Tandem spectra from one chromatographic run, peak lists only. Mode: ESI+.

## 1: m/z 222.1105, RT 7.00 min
222.1110 ... 100
205.9777 ... 8
205.0186 ... 4
204.9152 ... 5
204.8879 ... 8
204.0045 ... 3
189.9602 ... 1
189.9243 ... 12
185.9128 ... 16
131.8892 ... 1
114.9210 ... 4
108.0788 ... 3

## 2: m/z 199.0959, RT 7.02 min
199.0959 ... 29
171.9226 ... 18
166.9930 ... 26
166.9581 ... 73
163.0183 ... 19
152.9040 ... 50
150.9638 ... 52
144.9319 ... 22
138.9655 ... 52
138.9127 ... 22
130.9261 ... 24
127.9174 ... 25
124.9371 ... 36
123.0776 ... 23
123.0611 ... 18
122.9673 ... 26
122.9362 ... 21
120.9536 ... 78
98.9832 ... 22
84.9589 ... 100
82.9800 ... 17
80.9469 ... 40

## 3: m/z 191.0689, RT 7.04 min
172.9342 ... 40
172.8749 ... 34
154.9724 ... 53
146.9889 ... 8
141.0224 ... 4
141.0001 ... 49
140.9340 ... 7
140.9220 ... 16
133.0222 ... 52
132.9420 ... 5
129.0128 ... 39
128.9452 ... 34
127.0041 ... 100
126.9797 ... 10
119.0884 ... 21
119.0460 ... 60
86.0399 ... 20
84.9631 ... 52
73.0821 ... 44
67.0777 ... 5
67.0541 ... 47
58.0640 ... 62

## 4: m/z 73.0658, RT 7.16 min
73.0654 ... 100
66.8785 ... 2
63.4859 ... 5
63.0003 ... 1
59.0001 ... 1
58.9711 ... 10
56.9741 ... 1
56.9662 ... 2

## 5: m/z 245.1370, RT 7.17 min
245.1377 ... 100
231.0856 ... 2
228.9033 ... 5
227.1228 ... 8
227.0634 ... 2
226.9788 ... 3
226.8928 ... 4
213.9525 ... 12
213.0070 ... 1
212.9058 ... 9
212.8322 ... 1
210.9473 ... 2
201.1233 ... 3
194.9351 ... 5
187.0179 ... 4
166.9421 ... 3

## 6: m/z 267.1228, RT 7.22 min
267.1212 ... 100
249.1166 ... 10
231.0977 ... 9
216.9410 ... 16
212.8865 ... 14
209.0777 ... 72
204.9178 ... 5
202.9546 ... 9
200.8403 ... 6
198.9283 ... 6
193.1343 ... 13
193.0827 ... 7
192.8942 ... 5
190.9030 ... 7
184.8323 ... 6
179.1053 ... 29
173.0464 ... 8
170.9350 ... 12
137.0810 ... 8
134.9405 ... 5
123.0401 ... 8
117.0533 ... 6

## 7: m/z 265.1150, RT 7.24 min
265.1129 ... 100
232.9489 ... 8
220.8785 ... 8
220.1354 ... 11
219.1826 ... 4
218.9032 ... 27
209.0828 ... 21
200.9193 ... 14
198.8920 ... 31
196.8565 ... 12
192.1024 ... 14
184.8286 ... 16
182.9942 ... 22
179.0390 ... 21
152.0314 ... 58
147.0147 ... 26
121.0987 ... 37
99.0276 ... 22

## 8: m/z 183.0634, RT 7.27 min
166.0855 ... 18
165.0354 ... 92
164.9247 ... 34
151.0349 ... 84
143.9434 ... 34
138.9748 ... 9
136.9300 ... 100
135.0061 ... 20
133.0232 ... 34
123.0802 ... 80
123.0294 ... 63
121.9489 ... 53
121.0664 ... 33
119.8575 ... 11
119.0880 ... 20
118.9647 ... 42
118.9206 ... 36
116.9910 ... 8
96.0789 ... 17
95.0848 ... 51
84.9587 ... 42
75.0006 ... 16

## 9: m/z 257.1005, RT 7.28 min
257.1024 ... 100
239.0768 ... 9
220.8811 ... 3
206.8772 ... 15
199.0314 ... 8
196.0433 ... 4
192.9678 ... 14
192.9425 ... 9
188.9089 ... 4
166.9374 ... 2
165.0397 ... 11
162.9120 ... 2
160.9414 ... 6
153.0247 ... 2
147.0371 ... 2
147.0118 ... 19
125.0450 ... 2
103.0764 ... 11
102.9956 ... 5
99.0443 ... 17
71.0338 ... 6
70.0667 ... 29

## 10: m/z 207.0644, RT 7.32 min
207.0615 ... 58
189.0682 ... 12
188.9415 ... 14
174.9794 ... 10
170.9318 ... 72
163.0730 ... 100
160.9971 ... 8
157.9560 ... 17
130.9875 ... 22
130.8871 ... 16
128.9623 ... 29
121.0080 ... 61
102.9481 ... 36
95.0475 ... 15
94.0647 ... 32
88.9515 ... 19
84.9600 ... 75
81.9699 ... 4
76.9266 ... 11
70.9807 ... 20
70.0634 ... 31
57.0714 ... 36

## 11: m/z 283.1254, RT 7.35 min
283.1270 ... 39
265.0229 ... 13
249.0496 ... 21
241.8996 ... 11
226.9431 ... 10
223.1274 ... 16
220.8596 ... 12
218.9622 ... 15
217.9260 ... 14
204.9043 ... 17
197.1273 ... 12
172.9540 ... 11
170.0423 ... 100
167.0673 ... 12
160.9208 ... 12
144.9877 ... 13
140.0271 ... 10
134.9407 ... 12
85.0108 ... 11
84.9608 ... 19
84.0842 ... 12
79.0545 ... 10

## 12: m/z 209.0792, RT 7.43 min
209.0767 ... 100
196.9635 ... 16
190.9638 ... 9
190.8958 ... 26
172.9581 ... 34
125.0689 ... 33
84.9606 ... 41

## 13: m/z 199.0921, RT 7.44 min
181.0703 ... 100
180.9754 ... 39
168.9658 ... 38
166.9617 ... 49
163.0591 ... 32
154.9484 ... 56
153.0767 ... 35
152.9061 ... 27
150.9642 ... 56
138.9630 ... 83
135.0284 ... 53
128.9594 ... 60
124.9406 ... 45
123.0287 ... 34
120.9873 ... 25
120.9536 ... 99
95.0309 ... 29
84.9607 ... 84
84.0460 ... 39
69.0353 ... 49
69.0188 ... 23
55.0541 ... 29

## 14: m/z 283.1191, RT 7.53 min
283.1171 ... 46
265.0390 ... 44
232.9100 ... 26
230.8953 ... 65
224.0682 ... 31
214.9437 ... 23
212.9427 ... 23
211.8993 ... 30
211.0548 ... 35
209.0764 ... 47
200.9265 ... 37
200.8978 ... 22
178.9963 ... 21
173.9575 ... 20
153.8813 ... 21
153.0893 ... 100
151.0329 ... 40
146.0598 ... 33
133.0838 ... 22
104.9554 ... 23
77.0378 ... 28
55.0565 ... 31

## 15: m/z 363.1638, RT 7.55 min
363.1638 ... 81
345.1558 ... 3
331.1394 ... 100
327.1054 ... 6
326.8885 ... 11
310.1119 ... 5
306.8835 ... 5
300.0179 ... 6
299.3165 ... 7
299.1756 ... 3
294.8741 ... 12
273.0736 ... 6
269.0794 ... 4
250.1309 ... 7
231.0613 ... 4
208.8638 ... 5
188.9172 ... 3
186.0542 ... 4
167.0710 ... 5
129.1006 ... 5
98.9728 ... 4
86.0939 ... 8

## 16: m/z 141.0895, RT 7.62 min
136.9343 ... 55
123.0563 ... 17
122.9924 ... 18
122.9475 ... 20
122.9136 ... 42
120.9519 ... 9
118.9196 ... 12
109.0838 ... 9
109.0628 ... 27
109.0236 ... 86
108.9761 ... 37
100.9700 ... 19
96.9939 ... 20
96.9244 ... 30
95.0091 ... 16
92.9889 ... 11
91.0339 ... 17
84.0431 ... 41
79.0136 ... 100
76.9978 ... 59
76.9295 ... 42
69.0000 ... 38

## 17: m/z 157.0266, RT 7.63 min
157.0249 ... 100
131.9977 ... 9
124.9244 ... 5
121.0628 ... 3
121.0053 ... 55
116.9296 ... 32
113.0176 ... 12
112.9898 ... 90
110.9864 ... 27
93.9149 ... 53
93.0049 ... 15
92.9778 ... 61
92.9237 ... 9
92.8987 ... 95
84.9580 ... 48
81.0901 ... 4
81.0684 ... 44
79.9993 ... 5
79.9861 ... 35
76.9277 ... 21
69.0679 ... 30
68.9813 ... 52

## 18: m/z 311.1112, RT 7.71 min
279.0251 ... 62
278.9325 ... 48
275.2134 ... 64
265.1050 ... 60
260.9844 ... 52
252.8670 ... 100
250.9625 ... 48
246.9574 ... 59
243.9595 ... 85
242.9369 ... 79
237.1102 ... 85
231.0984 ... 43
226.1932 ... 54
224.1282 ... 55
219.1016 ... 50
207.0324 ... 43
182.9756 ... 50
181.0842 ... 93
174.1536 ... 44
171.0217 ... 50
156.1362 ... 73
98.9849 ... 43

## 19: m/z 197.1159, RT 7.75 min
197.1190 ... 30
188.1007 ... 100
178.9754 ... 57
166.9701 ... 63
166.9437 ... 41
165.0461 ... 27
161.0237 ... 29
160.9449 ... 64
146.9642 ... 80
137.9084 ... 82
137.0970 ... 52
121.0595 ... 24
117.0282 ... 44
98.9825 ... 25
95.0849 ... 83
86.0943 ... 72
84.9594 ... 100
84.0435 ... 71
81.0687 ... 44
74.9299 ... 23
62.9827 ... 25
56.9657 ... 31

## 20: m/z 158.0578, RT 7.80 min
158.0574 ... 43
119.0350 ... 46
105.0677 ... 25
102.9405 ... 21
96.9365 ... 17
86.0654 ... 100
84.9593 ... 78
71.0832 ... 7
56.9647 ... 39
55.0155 ... 28

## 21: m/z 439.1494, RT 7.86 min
390.3752 ... 2
389.8415 ... 4
378.3564 ... 6
375.0658 ... 4
366.1881 ... 2
365.1500 ... 100
360.8750 ... 4
356.7874 ... 2
354.2374 ... 2
349.8965 ... 2
349.1175 ... 4
345.1047 ... 3
335.8450 ... 5
333.1551 ... 4
331.8680 ... 4
321.1270 ... 11
305.1314 ... 8
281.1167 ... 4
233.0709 ... 13
214.9886 ... 2
187.1409 ... 4
136.0720 ... 4

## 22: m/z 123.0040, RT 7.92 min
108.0576 ... 7
105.0048 ... 2
104.9592 ... 7
97.0633 ... 2
95.0838 ... 9
95.0070 ... 22
92.9970 ... 15
91.9787 ... 3
90.9797 ... 12
90.9036 ... 66
77.0339 ... 1
76.9986 ... 38
76.9266 ... 2
75.0040 ... 23
74.9312 ... 4
68.9831 ... 1
64.9964 ... 8
62.9826 ... 8
60.9860 ... 7
60.9514 ... 5
58.9533 ... 100
56.9654 ... 22

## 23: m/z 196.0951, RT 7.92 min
180.8701 ... 53
177.9765 ... 37
176.0383 ... 22
167.0312 ... 33
164.9423 ... 23
160.9005 ... 23
147.9307 ... 19
146.0430 ... 32
143.9302 ... 18
122.9320 ... 3
122.8723 ... 97
120.9520 ... 34
110.9737 ... 29
84.9913 ... 5
84.9599 ... 100
62.9286 ... 12
55.9349 ... 50

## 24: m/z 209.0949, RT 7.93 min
191.0684 ... 3
190.9680 ... 11
190.9429 ... 4
188.9270 ... 4
172.9360 ... 4
166.0857 ... 9
163.0864 ... 12
147.9368 ... 7
146.9912 ... 4
131.0263 ... 9
128.9637 ... 7
128.9449 ... 5
126.9459 ... 4
120.0809 ... 100
116.9905 ... 6
114.0410 ... 10
103.0530 ... 5
103.0165 ... 9
84.9592 ... 16
56.9658 ... 6
56.0505 ... 9
51.9402 ... 5

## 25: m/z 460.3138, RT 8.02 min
440.2042 ... 32
430.3779 ... 21
417.8510 ... 71
404.9686 ... 22
390.2332 ... 88
381.9769 ... 39
376.8618 ... 21
371.3540 ... 43
363.8648 ... 54
331.0709 ... 33
308.1394 ... 30
279.0804 ... 17
265.1066 ... 49
242.1457 ... 24
179.1322 ... 23
178.8853 ... 48
177.1128 ... 43
159.0785 ... 18
135.0999 ... 29
134.0916 ... 36
133.0858 ... 100
89.0626 ... 80

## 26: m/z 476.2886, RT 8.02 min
434.7517 ... 3
428.9160 ... 7
426.8876 ... 3
394.8805 ... 5
376.6626 ... 4
372.9642 ... 4
367.6830 ... 4
366.3145 ... 3
313.9106 ... 3
296.9617 ... 2
270.0459 ... 2
212.1089 ... 5
203.1086 ... 24
189.0751 ... 4
176.0666 ... 3
161.1141 ... 6
159.0831 ... 100
133.0836 ... 6
121.0596 ... 3
115.0564 ... 46
114.0597 ... 7
89.0594 ... 4

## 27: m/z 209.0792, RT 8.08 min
191.9436 ... 12
191.0686 ... 100
190.9914 ... 4
190.9656 ... 20
190.9374 ... 32
177.9566 ... 13
173.0907 ... 4
172.9576 ... 17
164.9832 ... 8
160.9662 ... 5
151.9291 ... 12
147.0781 ... 4
147.0222 ... 18
135.9680 ... 21
100.9890 ... 7
84.9599 ... 30
71.9397 ... 5

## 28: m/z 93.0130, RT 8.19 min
93.0126 ... 100
91.0515 ... 2
90.9952 ... 2
84.9849 ... 1
84.9588 ... 14
84.0966 ... 1
75.0336 ... 1
75.0020 ... 41
60.9493 ... 5

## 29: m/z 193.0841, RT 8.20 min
193.0832 ... 73
175.8772 ... 34
174.9638 ... 64
165.8886 ... 41
161.0179 ... 45
160.9848 ... 31
148.0788 ... 54
140.9852 ... 36
132.0392 ... 30
131.0119 ... 35
128.9650 ... 21
124.9311 ... 14
124.9086 ... 100
121.0291 ... 48
121.0053 ... 46
114.9938 ... 75
114.9672 ... 86
109.9407 ... 27
101.1245 ... 12
100.9258 ... 29
84.9601 ... 75
57.0683 ... 28

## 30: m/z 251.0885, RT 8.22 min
251.0904 ... 96
233.0806 ... 28
218.9315 ... 38
218.9037 ... 100
214.9440 ... 46
207.9223 ... 33
206.9629 ... 63
205.1530 ... 28
200.9627 ... 26
200.9266 ... 75
189.9986 ... 28
186.9608 ... 68
174.9017 ... 34
160.9183 ... 49
144.9087 ... 74
142.9110 ... 65
140.9825 ... 98
136.0731 ... 71
127.0753 ... 49
95.0674 ... 59
84.9565 ... 45
60.0789 ... 35

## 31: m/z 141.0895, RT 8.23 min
141.0884 ... 100
125.0875 ... 1
123.0804 ... 2
122.9987 ... 5
113.0592 ... 2
109.0264 ... 6
108.9948 ... 1
108.9547 ... 39
96.9643 ... 3
95.0870 ... 20
94.9419 ... 2
84.9626 ... 2
81.0675 ... 1
80.9480 ... 12
76.9273 ... 3
59.0455 ... 1
55.0539 ... 5

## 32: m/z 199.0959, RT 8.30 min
199.0961 ... 28
180.9727 ... 32
172.0378 ... 67
168.9803 ... 55
166.9588 ... 94
166.9401 ... 62
158.9007 ... 40
153.0874 ... 22
152.9033 ... 51
151.0000 ... 24
150.9607 ... 20
149.0465 ... 19
143.9174 ... 46
136.9867 ... 28
134.8882 ... 26
126.9527 ... 34
120.9524 ... 100
110.9755 ... 31
96.9952 ... 29
88.9515 ... 21
84.9582 ... 42
56.9643 ... 31

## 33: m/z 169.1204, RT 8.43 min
169.1229 ... 66
156.9482 ... 9
153.0944 ... 16
136.9333 ... 28
133.0257 ... 30
118.9551 ... 3
118.9207 ... 100
104.9373 ... 32
103.0519 ... 1
103.0118 ... 25
93.0129 ... 13
89.0165 ... 5
88.9970 ... 25
85.9562 ... 6
84.9566 ... 37
82.9596 ... 26
68.9817 ... 21

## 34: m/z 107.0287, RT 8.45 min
107.0291 ... 100
89.0406 ... 2
77.0174 ... 11
74.9309 ... 23

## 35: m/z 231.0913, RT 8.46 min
231.0922 ... 6
213.0792 ... 16
199.0060 ... 4
195.0677 ... 6
194.8577 ... 2
186.9372 ... 4
186.9064 ... 3
180.9738 ... 3
174.9571 ... 3
169.0555 ... 3
168.9602 ... 4
157.1014 ... 4
156.8917 ... 8
154.9222 ... 2
152.9498 ... 2
127.0426 ... 6
124.9405 ... 3
111.1153 ... 4
111.0455 ... 4
102.9691 ... 11
96.9962 ... 5
84.9599 ... 100

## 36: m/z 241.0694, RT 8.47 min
241.0710 ... 86
225.0880 ... 30
222.9190 ... 32
215.7999 ... 34
204.9441 ... 48
197.0020 ... 64
193.1299 ... 40
190.9386 ... 46
190.9085 ... 45
181.0449 ... 54
177.0385 ... 44
174.0620 ... 75
172.9317 ... 100
166.9393 ... 51
162.9700 ... 47
160.9008 ... 56
159.0628 ... 34
143.8893 ... 98
138.9612 ... 45
117.0715 ... 79
56.9628 ... 41
55.0547 ... 54

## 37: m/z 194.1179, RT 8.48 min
194.1159 ... 96
179.1782 ... 3
179.1293 ... 56
177.0272 ... 24
176.1421 ... 100
174.8844 ... 37
162.0209 ... 20
147.0271 ... 55
143.9628 ... 10
135.0413 ... 23
133.9090 ... 8
132.9743 ... 21
132.9237 ... 49
130.9974 ... 5
124.0135 ... 10
98.9866 ... 34
93.0115 ... 25
86.9651 ... 10
86.9542 ... 39
84.9588 ... 45
72.9935 ... 36
58.0639 ... 27

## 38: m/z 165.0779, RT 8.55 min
147.0415 ... 33
132.9560 ... 47
132.9029 ... 30
131.9441 ... 22
128.9353 ... 20
118.9190 ... 18
117.0307 ... 93
116.9303 ... 24
115.0311 ... 28
104.9938 ... 16
103.0153 ... 54
102.9675 ... 28
100.9322 ... 73
88.9965 ... 18
88.9681 ... 89
88.9093 ... 16
86.9534 ... 56
84.9591 ... 18
68.9787 ... 21
58.0660 ... 28
56.9423 ... 100
55.0163 ... 18

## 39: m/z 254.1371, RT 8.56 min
254.1356 ... 100
236.1350 ... 19
222.8411 ... 12
210.8479 ... 2
210.1056 ... 3
209.1319 ... 19
203.9837 ... 6
195.1014 ... 26
190.9482 ... 7
190.9092 ... 11
187.9353 ... 3
187.0260 ... 4
182.1815 ... 3
182.1498 ... 27
171.9586 ... 5
145.9383 ... 4
119.0258 ... 4
94.0637 ... 3
84.0647 ... 3
84.0534 ... 7
80.9460 ... 8
56.0481 ... 27

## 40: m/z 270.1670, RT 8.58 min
270.1709 ... 9
238.1409 ... 100
238.0917 ... 6
238.0491 ... 6
233.9471 ... 5
220.9242 ... 10
210.1049 ... 13
206.9602 ... 5
202.8505 ... 5
198.0530 ... 9
192.9577 ... 7
192.0076 ... 12
189.9111 ... 13
180.9025 ... 5
176.9281 ... 12
163.0739 ... 6
156.0791 ... 6
135.9456 ... 6
124.9877 ... 8
107.0504 ... 6
105.0336 ... 7
84.9592 ... 5

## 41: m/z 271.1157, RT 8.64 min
271.1148 ... 100
252.9482 ... 14
239.1432 ... 34
238.1382 ... 10
225.0928 ... 32
225.0759 ... 17
217.9547 ... 4
217.9003 ... 73
206.9238 ... 3
206.8992 ... 10
197.0660 ... 39
196.8029 ... 3
193.1441 ... 12
183.0314 ... 27
167.0321 ... 42
137.0201 ... 33
119.0853 ... 33

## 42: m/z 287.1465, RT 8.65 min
287.1472 ... 100
268.9179 ... 6
268.8828 ... 5
256.1253 ... 5
255.1645 ... 4
255.1202 ... 5
255.0267 ... 4
250.9145 ... 6
248.9145 ... 6
242.9185 ... 4
241.0919 ... 8
241.0707 ... 9
236.9315 ... 7
222.9118 ... 7
222.8689 ... 4
219.8890 ... 5
213.0456 ... 20
195.0336 ... 13
181.0685 ... 6
177.0181 ... 6
130.1629 ... 4
100.9881 ... 4

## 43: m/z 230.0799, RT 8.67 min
212.9130 ... 35
198.9354 ... 17
196.9345 ... 21
190.9377 ... 22
180.0330 ... 3
179.9721 ... 67
179.9280 ... 30
136.9371 ... 21
124.9409 ... 11
104.1097 ... 21
101.9526 ... 41
86.0951 ... 100
84.9625 ... 79
79.0547 ... 84

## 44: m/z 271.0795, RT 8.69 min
271.0797 ... 100
239.1475 ... 4
226.9596 ... 4
225.1094 ... 26
225.0672 ... 13
225.0354 ... 14
220.9714 ... 3
220.9305 ... 29
206.9804 ... 22
197.0619 ... 6
197.0419 ... 7
195.1220 ... 1
195.0714 ... 37
188.9796 ... 1
188.9462 ... 9
89.0613 ... 7
57.0687 ... 23

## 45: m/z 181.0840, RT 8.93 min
150.9596 ... 9
148.9560 ... 9
139.0364 ... 10
138.9202 ... 7
136.9838 ... 7
135.0267 ... 6
134.9460 ... 13
133.0057 ... 7
132.1082 ... 4
130.9590 ... 7
128.0005 ... 6
122.9689 ... 16
121.0075 ... 16
116.9764 ... 12
116.9322 ... 13
109.0318 ... 6
107.0327 ... 7
88.9900 ... 4
88.9539 ... 9
84.9596 ... 100
74.9307 ... 13
67.0524 ... 6

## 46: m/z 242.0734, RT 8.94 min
214.0739 ... 2
206.9261 ... 4
196.9402 ... 9
193.0477 ... 2
192.9426 ... 9
188.1138 ... 5
188.0589 ... 4
184.8881 ... 15
182.0736 ... 2
182.0460 ... 12
170.0487 ... 100
164.9281 ... 6
152.0346 ... 6
140.8879 ... 7
140.0379 ... 3
135.0383 ... 1
135.0261 ... 1
127.9999 ... 2
124.0404 ... 5
121.1013 ... 6
111.0439 ... 9
56.9659 ... 9

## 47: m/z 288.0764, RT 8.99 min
288.0778 ... 100
279.0831 ... 7
271.1463 ... 19
270.9950 ... 2
270.9723 ... 6
270.9151 ... 5
256.0696 ... 10
243.1013 ... 10
242.9187 ... 6
242.1492 ... 2
242.1075 ... 5
242.0707 ... 97
237.9581 ... 23
225.0452 ... 1
225.0027 ... 27
224.9156 ... 14
219.7606 ... 6
200.1074 ... 3
72.0593 ... 5
60.9485 ... 7

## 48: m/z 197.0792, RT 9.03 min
197.0788 ... 100
178.9777 ... 53
165.0118 ... 33
140.9129 ... 5
130.9735 ... 21
123.0309 ... 48
105.0191 ... 14
98.9840 ... 41

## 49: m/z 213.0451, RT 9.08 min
213.0444 ... 17
195.0322 ... 100
181.9249 ... 14
181.0691 ... 33
177.0242 ... 43
163.0176 ... 5
162.9344 ... 29
153.0933 ... 5
153.0197 ... 36
151.0420 ... 20
151.0107 ... 8
149.0245 ... 24
139.0059 ... 70
138.9345 ... 9
137.0066 ... 12
135.0623 ... 11
131.0809 ... 6
123.0131 ... 7
116.9276 ... 14
111.0454 ... 9
84.9587 ... 58
56.9681 ... 7

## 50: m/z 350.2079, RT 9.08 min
332.9523 ... 3
332.1663 ... 4
332.1216 ... 4
315.1547 ... 6
300.8868 ... 3
298.9309 ... 4
273.0758 ... 4
263.8777 ... 8
258.9594 ... 4
254.9269 ... 4
240.8544 ... 3
237.1227 ... 22
191.1152 ... 5
190.0361 ... 3
185.9588 ... 4
185.1284 ... 29
166.0876 ... 76
157.1335 ... 44
133.0838 ... 3
120.0847 ... 4
87.0994 ... 5
86.0964 ... 100

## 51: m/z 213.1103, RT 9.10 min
213.1092 ... 56
197.0906 ... 7
195.1294 ... 13
195.0988 ... 75
195.0329 ... 100
194.9362 ... 19
194.8771 ... 12
192.9939 ... 20
181.0721 ... 42
177.0195 ... 32
164.9799 ... 17
163.0148 ... 47
162.9390 ... 30
159.0124 ... 28
154.9610 ... 8
150.9474 ... 43
139.0045 ... 20
134.9375 ... 40
133.0046 ... 26
123.0098 ... 64
85.0615 ... 45
84.9584 ... 60

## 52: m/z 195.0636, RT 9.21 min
195.0636 ... 11
177.0818 ... 6
177.0327 ... 41
168.9313 ... 13
163.0055 ... 9
162.9401 ... 11
154.9301 ... 22
148.9581 ... 20
148.0781 ... 36
147.0149 ... 2
145.0094 ... 28
142.9470 ... 7
137.1100 ... 7
133.0498 ... 28
130.9459 ... 14
119.0333 ... 2
119.0109 ... 17
116.9850 ... 27
116.9297 ... 13
105.0533 ... 9
84.9601 ... 100
55.0281 ... 9

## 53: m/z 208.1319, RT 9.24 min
208.1308 ... 100
189.9468 ... 1
176.9135 ... 3
143.1185 ... 2
134.9568 ... 3

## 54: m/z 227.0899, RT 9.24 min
227.0897 ... 100
209.0791 ... 4
208.9666 ... 1
208.9190 ... 8
199.1795 ... 1
195.1955 ... 1
195.1041 ... 4
194.9624 ... 14
194.9353 ... 5
181.0718 ... 3
180.9456 ... 1
84.9564 ... 3

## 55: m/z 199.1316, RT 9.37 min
199.1300 ... 100
181.1186 ... 1
181.0545 ... 48
181.0146 ... 1
180.9802 ... 11
167.1019 ... 10
167.0493 ... 8
166.9575 ... 30
152.9031 ... 9
141.1023 ... 7
138.9623 ... 9
136.9840 ... 15
122.9667 ... 6
120.9887 ... 23
120.9524 ... 25
108.9934 ... 11
100.1098 ... 15
84.9597 ... 35
68.9841 ... 10

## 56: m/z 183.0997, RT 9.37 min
165.0193 ... 44
164.9288 ... 55
150.9503 ... 62
147.0528 ... 4
147.0419 ... 11
136.9338 ... 21
133.1059 ... 2
133.0214 ... 100
124.9638 ... 39
118.9641 ... 77
108.9648 ... 53
107.0840 ... 11
68.9802 ... 27
54.9847 ... 62

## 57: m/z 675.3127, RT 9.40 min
675.3110 ... 100
671.3779 ... 6
671.3154 ... 2
669.6017 ... 6
668.9653 ... 1
668.8780 ... 6
666.9577 ... 6
657.9493 ... 2
649.4506 ... 2
630.5988 ... 1
629.6368 ... 1
629.3097 ... 24
579.9936 ... 2
393.0109 ... 1
360.7562 ... 1
321.1240 ... 1
260.7508 ... 1
214.1172 ... 1

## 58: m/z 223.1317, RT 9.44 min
223.1339 ... 100
205.0666 ... 18
204.8973 ... 24
191.8865 ... 1
191.2337 ... 8
191.1080 ... 9
190.9783 ... 25
190.9061 ... 10
185.0117 ... 5
180.1098 ... 1
153.0505 ... 3
153.0219 ... 25
149.0200 ... 18
144.9823 ... 10
97.9977 ... 4

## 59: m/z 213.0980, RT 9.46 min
213.0972 ... 100
196.1697 ... 4
195.0880 ... 21
167.8555 ... 10
167.1271 ... 10
167.0908 ... 8
165.0766 ... 19
164.9817 ... 6
151.0935 ... 5
148.9554 ... 10
143.0190 ... 17
139.0215 ... 32
137.0789 ... 5
127.0231 ... 18
111.0440 ... 13
109.1005 ... 54
106.8755 ... 5
105.0315 ... 3
95.0370 ... 6
86.9929 ... 3
84.9592 ... 21
67.0553 ... 15

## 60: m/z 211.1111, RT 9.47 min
211.1109 ... 100
201.0573 ... 13
192.9367 ... 13
174.9500 ... 26
167.1035 ... 4
166.9436 ... 16
165.0896 ... 27
164.9872 ... 28
164.9282 ... 47
163.0495 ... 3
162.9804 ... 50
161.0173 ... 6
136.8711 ... 1
95.0839 ... 24
84.9591 ... 40
67.0520 ... 22
56.9635 ... 18

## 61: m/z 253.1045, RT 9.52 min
253.1055 ... 100
244.1554 ... 2
221.9903 ... 2
221.1123 ... 5
220.9783 ... 1
220.9320 ... 8
188.9134 ... 10
174.1529 ... 1
110.9912 ... 1

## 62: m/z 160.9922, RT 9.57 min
160.9912 ... 45
132.0086 ... 5
129.0143 ... 6
118.9198 ... 3
117.0549 ... 1
117.0012 ... 100
116.9615 ... 3
116.9327 ... 4
111.9880 ... 3
110.9782 ... 3
104.9941 ... 3
103.0121 ... 2
102.9986 ... 3
100.9326 ... 1
96.9368 ... 2
85.0142 ... 9
84.9604 ... 7
68.9827 ... 15
66.9502 ... 5
56.9651 ... 8

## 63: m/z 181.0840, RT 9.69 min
169.9466 ... 7
160.9898 ... 3
150.9597 ... 9
134.9429 ... 12
134.8884 ... 10
130.9904 ... 8
130.9577 ... 8
121.0039 ... 18
120.9827 ... 10
118.9462 ... 3
117.9741 ... 2
115.0015 ... 18
107.0287 ... 1
95.0469 ... 3
93.0546 ... 1
93.0128 ... 48
86.9704 ... 15
85.0049 ... 9
84.9610 ... 100
70.9779 ... 3

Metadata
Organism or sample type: Mus musculus
Mass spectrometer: 6545 Q-TOF LC/MS
Run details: latitude and longitude as deposited: 40.00 N, 83.02 W; material: bronchoalveolar lavage fluid; extract: chloroform-methanol-water (1:3:1); health: healthy; treatment: untreated
Study: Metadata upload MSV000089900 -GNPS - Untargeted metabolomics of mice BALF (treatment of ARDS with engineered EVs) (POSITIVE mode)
